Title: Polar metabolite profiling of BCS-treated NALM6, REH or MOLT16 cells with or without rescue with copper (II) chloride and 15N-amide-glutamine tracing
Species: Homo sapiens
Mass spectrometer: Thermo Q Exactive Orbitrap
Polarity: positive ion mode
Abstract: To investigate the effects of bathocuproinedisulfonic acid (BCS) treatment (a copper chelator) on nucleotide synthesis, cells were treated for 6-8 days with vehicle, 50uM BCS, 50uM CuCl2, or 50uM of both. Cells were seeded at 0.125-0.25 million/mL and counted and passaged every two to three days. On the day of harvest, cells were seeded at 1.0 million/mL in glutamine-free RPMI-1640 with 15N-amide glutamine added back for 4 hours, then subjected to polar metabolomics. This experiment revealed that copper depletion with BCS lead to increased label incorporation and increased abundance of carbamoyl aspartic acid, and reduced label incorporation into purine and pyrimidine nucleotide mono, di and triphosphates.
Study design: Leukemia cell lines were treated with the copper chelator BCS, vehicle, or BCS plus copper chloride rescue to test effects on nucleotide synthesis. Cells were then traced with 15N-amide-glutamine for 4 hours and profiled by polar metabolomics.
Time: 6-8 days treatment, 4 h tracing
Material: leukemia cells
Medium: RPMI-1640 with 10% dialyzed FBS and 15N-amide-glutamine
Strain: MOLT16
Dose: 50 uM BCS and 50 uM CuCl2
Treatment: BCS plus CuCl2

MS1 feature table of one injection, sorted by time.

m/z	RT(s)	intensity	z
167.104	877	2.1e5	-
238.115	877	2.1e5	-
371.211	877	1.6e5	1
150.027	877	1.4e5	-
213.075	877	1.2e5	-
391.051	877	1.1e5	-
349.229	877	1.0e5	-
172.142	877	9.1e4	-
828.254	877	8.9e4	-
259.075	877	8.7e4	-
381.219	877	8.2e4	-
175.127	878	7.1e5	-
175.126	878	5.0e5	-
184.130	878	3.3e5	-
175.129	878	2.4e5	-
179.091	878	1.8e5	-
185.136	878	1.6e5	-
276.195	878	1.6e5	-
315.173	878	1.5e5	-
235.056	878	1.4e5	-
175.107	878	1.3e5	-
185.134	878	1.1e5	-
75.076	878	1.1e5	-
198.149	878	8.8e4	-
207.109	880	3.6e5	-
229.091	880	1.7e5	-
198.105	880	1.1e5	-
237.080	880	1.0e5	-
185.119	881	1.6e5	-
199.145	881	1.4e5	-
309.226	881	1.2e5	-
175.134	881	1.1e5	-
241.065	881	8.2e4	-
175.113	883	6.2e5	-
313.142	883	9.8e4	-
186.134	883	9.2e4	-
73.063	883	8.5e4	-
227.183	884	1.6e5	-
198.186	884	1.1e5	-
521.065	892	1.3e5	-
251.185	893	9.4e4	-
143.155	893	8.6e4	-
144.982	897	1.7e5	-
218.186	912	1.7e5	-
391.959	929	8.3e4	-
230.027	929	7.9e4	-
456.938	949	2.2e5	1
430.000	951	1.2e5	-
434.955	951	8.4e4	-
207.098	974	8.4e4	-
184.181	980	1.2e5	-
206.114	992	8.4e4	-
236.124	997	1.6e5	-
244.190	1005	5.6e5	-
382.875	1009	8.9e4	1
88.076	1011	7.9e5	-
212.165	1011	1.5e5	-
139.018	1011	1.4e5	-
322.909	1014	1.3e5	-
172.134	1025	2.2e5	-
304.898	1028	1.2e5	-
278.902	1033	8.6e4	-
399.249	1036	2.0e5	-
289.247	1036	1.0e5	-
244.932	1039	1.1e5	-
177.087	1042	1.2e5	-
396.914	1042	1.1e5	-
164.075	1042	8.6e4	-
164.103	1050	3.0e5	-
311.944	1061	1.1e5	-
122.006	1067	1.2e5	-
351.936	1068	2.5e5	-
256.983	1068	1.2e5	-
280.983	1070	9.2e4	-
375.936	1075	2.2e5	-
452.880	1076	1.7e5	-
378.899	1076	1.3e5	-
400.886	1076	1.3e5	-
97.991	1079	9.4e4	-
124.041	1079	8.4e4	-
197.017	1081	1.6e5	-
198.001	1081	1.1e5	-
166.091	1084	2.7e5	-
297.959	1085	1.9e5	-
221.017	1085	9.5e4	-
440.942	1089	1.2e5	-
274.993	1090	1.3e5	-
140.959	1092	9.3e4	-
273.959	1096	1.1e5	-
374.902	1109	4.2e5	-
418.892	1109	8.0e4	-
438.840	1112	1.2e5	-
120.972	1112	1.1e5	-
119.040	1113	9.6e4	-
143.040	1115	3.3e5	-
161.050	1115	1.3e5	-
344.891	1117	8.1e4	-
422.865	1118	1.2e5	1
186.944	1120	4.5e5	1
296.925	1120	2.5e5	-
202.922	1120	1.7e5	-
202.934	1120	1.1e5	-
266.914	1120	1.0e5	-
378.873	1120	9.0e4	-
164.930	1120	8.4e4	-
226.937	1121	2.6e5	1
362.897	1121	1.2e5	-
400.855	1121	8.6e4	-
292.907	1123	2.7e5	1
358.878	1123	2.1e5	-
290.883	1123	1.5e5	-
218.949	1123	1.3e5	-
530.815	1123	9.2e4	-
308.885	1123	8.0e4	-
398.871	1124	1.8e5	-
676.766	1124	9.0e4	-
130.958	1129	3.4e5	-
175.090	1129	9.1e4	-
288.195	1130	1.5e5	-
709.779	1130	1.1e5	-
393.289	1132	1.1e5	-
132.089	1132	9.2e4	-
625.785	1133	2.1e5	-
217.105	1133	1.1e5	-
162.954	1133	1.1e5	-
792.289	1133	8.6e4	-
312.906	1133	8.4e4	-
129.139	1135	5.2e5	-
114.092	1135	3.8e5	-
84.963	1135	3.4e5	-
237.163	1135	1.6e5	-
356.854	1135	1.0e5	-
163.133	1136	2.1e5	-
70.315	1136	1.3e5	-
234.928	1139	8.3e5	-
128.945	1139	7.1e5	-
214.090	1139	2.9e5	-
464.844	1139	2.5e5	-
625.798	1139	2.2e5	-
79.646	1139	2.0e5	-
75.200	1139	2.0e5	-
834.283	1139	1.9e5	-
128.942	1140	7.5e5	-
128.963	1140	6.9e5	-
170.950	1140	5.9e5	-
274.889	1140	3.9e5	-
793.762	1140	3.8e5	-
908.741	1140	3.7e5	-
163.112	1140	2.5e5	-
226.905	1140	2.5e5	-
209.973	1140	2.1e5	-
115.123	1140	1.9e5	-
70.754	1140	1.9e5	-
82.089	1140	1.5e5	-
866.753	1142	8.5e5	-
128.938	1142	6.4e5	-
168.953	1142	3.9e5	-
528.888	1142	3.0e5	-
358.879	1142	2.5e5	-
298.921	1142	2.2e5	-
77.642	1142	2.0e5	-
128.931	1142	1.7e5	-
100.752	1142	1.7e5	-
855.759	1143	5.1e5	-
404.885	1143	5.0e5	-
128.992	1143	4.6e5	-
426.867	1143	4.4e5	-
80.085	1143	1.4e5	-
91.420	1143	1.4e5	-
948.760	1145	8.8e5	-
274.925	1145	8.7e5	-
862.804	1145	7.2e5	-
802.779	1145	7.1e5	-
590.856	1145	6.0e5	-
554.812	1145	5.8e5	-
413.859	1145	5.4e5	-
637.793	1145	4.8e5	-
865.279	1145	3.8e5	-
721.774	1145	3.8e5	-
638.794	1145	3.5e5	-
624.327	1145	3.3e5	-
759.315	1145	3.0e5	-
70.315	1145	3.0e5	-
378.877	1145	2.0e5	-
100.752	1145	1.9e5	-
917.765	1146	8.8e5	-
813.770	1146	7.4e5	-
939.748	1146	7.2e5	-
886.760	1146	5.8e5	-
970.741	1146	4.2e5	-
447.347	1146	3.9e5	-
332.868	1146	3.8e5	-
169.980	1146	3.5e5	-
128.935	1146	3.3e5	-
802.812	1146	3.3e5	-
75.200	1146	3.3e5	-
79.647	1146	3.2e5	-
128.977	1146	2.2e5	-
77.204	1146	1.3e5	-
73.195	1146	1.3e5	-
